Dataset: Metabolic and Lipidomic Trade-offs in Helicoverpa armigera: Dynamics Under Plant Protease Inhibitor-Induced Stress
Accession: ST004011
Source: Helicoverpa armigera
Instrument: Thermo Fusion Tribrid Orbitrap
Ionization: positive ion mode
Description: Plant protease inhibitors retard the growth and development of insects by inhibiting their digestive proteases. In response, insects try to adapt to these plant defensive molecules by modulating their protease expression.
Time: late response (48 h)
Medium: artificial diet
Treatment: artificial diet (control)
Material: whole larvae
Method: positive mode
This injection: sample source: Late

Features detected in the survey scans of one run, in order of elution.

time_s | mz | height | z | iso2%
953 | 1157.0429 | 2.1e5 | 1 | 49
953 | 989.8525 | 1.6e5 | - | -
953 | 1131.0264 | 1.5e5 | 1 | 28
953 | 998.9123 | 1.5e5 | 1 | -
953 | 953.7947 | 1.3e5 | 1 | -
953 | 1184.0623 | 1.3e5 | 1 | -
953 | 906.7624 | 8.6e4 | - | -
953 | 893.7960 | 8.1e4 | - | -
953 | 860.7719 | 7.3e4 | - | -
953 | 1104.0356 | 7.1e4 | - | -
953 | 584.4739 | 5.9e4 | - | -
953 | 890.7819 | 5.3e4 | - | -
954 | 890.8542 | 2.6e5 | 1 | -
954 | 916.8707 | 1.6e5 | 1 | -
954 | 1015.9345 | 1.0e5 | - | -
954 | 1183.0565 | 8.3e4 | - | -
954 | 864.8386 | 8.0e4 | 1 | -
954 | 895.8104 | 5.2e4 | - | -
954 | 1161.9975 | 5.1e4 | 1 | -
954 | 1188.0145 | 4.4e4 | - | -
956 | 1017.8822 | 1.5e5 | 1 | -
958 | 1007.8194 | 6.3e4 | 1 | -
958 | 1038.9451 | 4.0e4 | - | -
960 | 955.8108 | 2.4e5 | 1 | 29
960 | 981.8263 | 1.6e5 | 1 | -
960 | 1007.8442 | 5.5e4 | 1 | -
960 | 1117.0469 | 5.5e4 | - | -
960 | 1039.9435 | 5.3e4 | - | -
960 | 233.7184 | 4.7e4 | - | -
960 | 1072.9609 | 3.9e4 | - | -
960 | 1098.9748 | 3.8e4 | - | -
960 | 511.4726 | 3.6e4 | - | -
962 | 991.8675 | 7.2e5 | 1 | -
965 | 983.8307 | 4.9e4 | - | -
967 | 452.3949 | 5.6e4 | - | -
967 | 860.8443 | 5.4e4 | 1 | -
967 | 429.3731 | 5.3e4 | - | -
969 | 338.3418 | 5.6e5 | 1 | -
969 | 953.8521 | 5.6e5 | 1 | 21
969 | 979.8675 | 4.1e5 | 1 | 26
